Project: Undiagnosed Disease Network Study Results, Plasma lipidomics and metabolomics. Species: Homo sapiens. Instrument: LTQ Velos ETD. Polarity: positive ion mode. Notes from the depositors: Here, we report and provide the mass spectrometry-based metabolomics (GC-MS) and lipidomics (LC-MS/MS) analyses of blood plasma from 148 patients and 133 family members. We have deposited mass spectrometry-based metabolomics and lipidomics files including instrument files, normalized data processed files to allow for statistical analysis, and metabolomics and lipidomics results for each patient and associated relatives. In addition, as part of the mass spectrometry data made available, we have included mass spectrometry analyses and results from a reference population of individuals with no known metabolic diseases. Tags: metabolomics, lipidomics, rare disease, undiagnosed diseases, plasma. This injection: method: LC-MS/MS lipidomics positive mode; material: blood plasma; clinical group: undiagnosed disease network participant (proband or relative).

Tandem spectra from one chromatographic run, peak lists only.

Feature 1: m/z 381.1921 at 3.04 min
dominant (over 60%): m/z 323.140
major (25 to 60%): m/z 363.298
minor (5 to 25%): m/z 283.161 299.196 321.196 334.826 338.248 349.325 364.250
trace (up to 5%): m/z 137.088 179.179 185.143 223.147 232.125 251.002 265.190 291.337 337.217 345.280 348.354 350.271 362.421

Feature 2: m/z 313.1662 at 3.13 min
dominant (over 60%): m/z 295.210
major (25 to 60%): m/z 271.086
minor (5 to 25%): m/z 111.069 136.920 154.109 167.166 168.863 193.192 206.151 215.147 225.145 239.246 243.262 253.195 254.308 263.168 272.138 273.012 277.323 281.349 294.076 296.286

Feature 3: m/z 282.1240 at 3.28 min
dominant (over 60%): m/z 250.083 264.183 265.235
major (25 to 60%): m/z 222.113
minor (5 to 25%): m/z 82.977 152.186 159.170 168.208 197.118 208.237 212.136 218.924 224.088 245.889 247.201 263.277
trace (up to 5%): m/z 83.968 195.072 206.090 220.179 223.008 240.876

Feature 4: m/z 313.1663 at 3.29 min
dominant (over 60%): m/z 271.167
minor (5 to 25%): m/z 164.195 166.888 230.139 255.887 272.155

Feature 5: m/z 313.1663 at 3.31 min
dominant (over 60%): m/z 295.260
major (25 to 60%): m/z 255.087
minor (5 to 25%): m/z 109.094 183.107 189.092 193.071 201.054 205.042 221.271 227.271 229.112 239.290 249.292 253.223 257.287 267.271 269.095 271.162 277.266 281.111 294.250 296.234

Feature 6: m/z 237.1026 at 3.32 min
dominant (over 60%): m/z 194.235
major (25 to 60%): m/z 219.193
minor (5 to 25%): m/z 104.099 177.161 179.156 180.975 191.130 218.205 220.140
trace (up to 5%): m/z 109.120 111.086 113.043 132.012 133.147 135.086 180.021 201.025 209.233

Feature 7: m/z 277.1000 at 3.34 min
dominant (over 60%): m/z 149.013 259.229
major (25 to 60%): m/z 135.022 203.010 219.077 231.170 241.165
minor (5 to 25%): m/z 95.004 121.125 123.033 145.185 146.130 151.027 161.150 163.198 175.113 181.134 195.161 216.951 221.219 235.043 260.061

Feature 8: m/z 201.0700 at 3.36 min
dominant (over 60%): m/z 116.017 141.982 182.213 183.140
major (25 to 60%): m/z 88.042 100.064 100.999 123.018 158.031
minor (5 to 25%): m/z 58.044 81.107

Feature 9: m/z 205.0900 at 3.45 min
dominant (over 60%): m/z 205.089
minor (5 to 25%): m/z 94.071 126.919 145.100 149.133 159.117 178.960 187.112

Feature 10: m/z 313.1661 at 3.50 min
dominant (over 60%): m/z 295.133
minor (5 to 25%): m/z 137.089 149.009 183.151 193.168 198.224 201.070 205.196 225.169 229.171 239.303 249.995 253.118 254.119 254.959 257.205 269.862 271.115 272.132 277.147 281.119 296.277

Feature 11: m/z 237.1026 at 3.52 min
dominant (over 60%): m/z 194.066 219.060
major (25 to 60%): m/z 104.063
minor (5 to 25%): m/z 109.074 163.120 167.139 177.141 179.079 191.188 195.067 205.205 209.200 219.867
trace (up to 5%): m/z 111.084 151.079 166.177 172.214 175.112 177.883 181.138 193.125 201.108

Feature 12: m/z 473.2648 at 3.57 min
dominant (over 60%): m/z 455.287
major (25 to 60%): m/z 413.188 415.257
minor (5 to 25%): m/z 133.169 302.233 371.196 373.001 375.163 383.303 385.219 389.176 398.393 409.293 414.156 425.416 438.301 440.474 441.361 454.345 456.316 461.100 464.761

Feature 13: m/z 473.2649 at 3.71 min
dominant (over 60%): m/z 413.095 415.037 455.325
major (25 to 60%): m/z 341.243 374.982 414.190 463.962
minor (5 to 25%): m/z 197.017 229.986 255.270 330.259 343.139 353.148 355.163 390.992 417.379 425.309 427.193 437.217 441.149 456.329 464.918

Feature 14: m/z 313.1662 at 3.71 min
dominant (over 60%): m/z 271.166
minor (5 to 25%): m/z 95.085 213.114 230.140 254.140 255.891 257.248 272.152
trace (up to 5%): m/z 97.990 109.101 120.893 123.115 144.037 148.088 164.932 181.083 198.048 208.173 255.123 296.147 296.257

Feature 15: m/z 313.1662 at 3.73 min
dominant (over 60%): m/z 295.250
major (25 to 60%): m/z 271.077
minor (5 to 25%): m/z 123.025 125.097 149.060 171.038 179.143 189.103 197.011 198.921 204.982 207.181 214.984 221.152 225.262 226.135 229.246 239.261 253.047 274.747 277.205 296.173

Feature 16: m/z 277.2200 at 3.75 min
dominant (over 60%): m/z 135.055 149.045 259.178
major (25 to 60%): m/z 121.043 163.110 221.237 241.163
minor (5 to 25%): m/z 81.048 95.091 107.137 109.057 147.061 161.145 166.998 175.132 177.086 181.062 195.093 203.111 207.127 231.185 235.124

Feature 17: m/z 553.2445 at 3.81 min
dominant (over 60%): m/z 439.127 495.191
minor (5 to 25%): m/z 125.935 135.141 136.873 195.042 219.098 339.163 353.990 369.186 440.885 475.085 491.662 493.063
trace (up to 5%): m/z 228.078

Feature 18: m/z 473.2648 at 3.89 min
dominant (over 60%): m/z 455.380
major (25 to 60%): m/z 413.087 415.116 454.385 456.233
minor (5 to 25%): m/z 269.076 316.027 327.316 337.932 353.078 373.149 375.354 387.089 388.205 399.376 414.017 427.443 428.380 429.212 441.188 448.001 471.555

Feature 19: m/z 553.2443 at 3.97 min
dominant (over 60%): m/z 495.191
major (25 to 60%): m/z 195.042 439.127
minor (5 to 25%): m/z 110.119 113.937 121.018 224.830 369.180 383.942 525.134

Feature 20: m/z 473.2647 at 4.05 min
dominant (over 60%): m/z 382.463 455.388
major (25 to 60%): m/z 301.252 343.235 415.932 441.090
minor (5 to 25%): m/z 152.868 276.968 285.326 295.173 298.998 327.182 341.221 353.252 356.338 358.312 371.346 385.348 387.226 413.091 440.257 448.773

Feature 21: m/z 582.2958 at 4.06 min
dominant (over 60%): m/z 439.128 495.191
major (25 to 60%): m/z 195.042
minor (5 to 25%): m/z 104.107 313.120 369.182 399.251 523.243
trace (up to 5%): m/z 165.032 245.092

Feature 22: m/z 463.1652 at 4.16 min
dominant (over 60%): m/z 407.102
major (25 to 60%): m/z 275.009 351.040 463.165
trace (up to 5%): m/z 147.117 177.032

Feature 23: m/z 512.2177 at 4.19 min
dominant (over 60%): m/z 184.073 212.068 401.209
major (25 to 60%): m/z 112.016 245.093
minor (5 to 25%): m/z 101.060 104.106 152.024 164.048 164.930 182.057 189.030 195.042 241.061 248.997 283.014 339.074 396.779 436.422 467.310 487.228 495.192

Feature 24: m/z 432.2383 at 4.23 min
dominant (over 60%): m/z 415.280
minor (5 to 25%): m/z 396.225 414.330
trace (up to 5%): m/z 319.122 320.895 322.976 368.897 378.150

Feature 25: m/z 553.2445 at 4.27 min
dominant (over 60%): m/z 495.192
major (25 to 60%): m/z 439.128
minor (5 to 25%): m/z 130.934 195.042 203.834 254.940 291.150 301.784 345.356 366.153 369.183 466.527

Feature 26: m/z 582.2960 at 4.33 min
dominant (over 60%): m/z 439.129 495.192
major (25 to 60%): m/z 195.042
minor (5 to 25%): m/z 369.183 523.243
trace (up to 5%): m/z 104.107 165.031 283.111 313.120 383.067

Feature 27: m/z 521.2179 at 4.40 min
dominant (over 60%): m/z 414.067 502.477 503.403
major (25 to 60%): m/z 391.888 504.319
minor (5 to 25%): m/z 215.942 241.118 253.170 260.171 264.244 280.291 392.824 423.170 433.175 439.274 461.229 463.261 491.233
trace (up to 5%): m/z 265.227 371.099 401.330 405.263

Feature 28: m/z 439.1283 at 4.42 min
dominant (over 60%): m/z 313.164
major (25 to 60%): m/z 195.022 383.065
minor (5 to 25%): m/z 283.187
trace (up to 5%): m/z 165.006 179.014 409.026 421.185

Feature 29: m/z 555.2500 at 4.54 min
dominant (over 60%): m/z 496.143
major (25 to 60%): m/z 495.057 497.181
trace (up to 5%): m/z 385.008 537.074

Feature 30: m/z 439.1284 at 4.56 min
dominant (over 60%): m/z 194.966 313.054
major (25 to 60%): m/z 382.998
minor (5 to 25%): m/z 282.997
trace (up to 5%): m/z 165.043 259.124 409.139 421.131
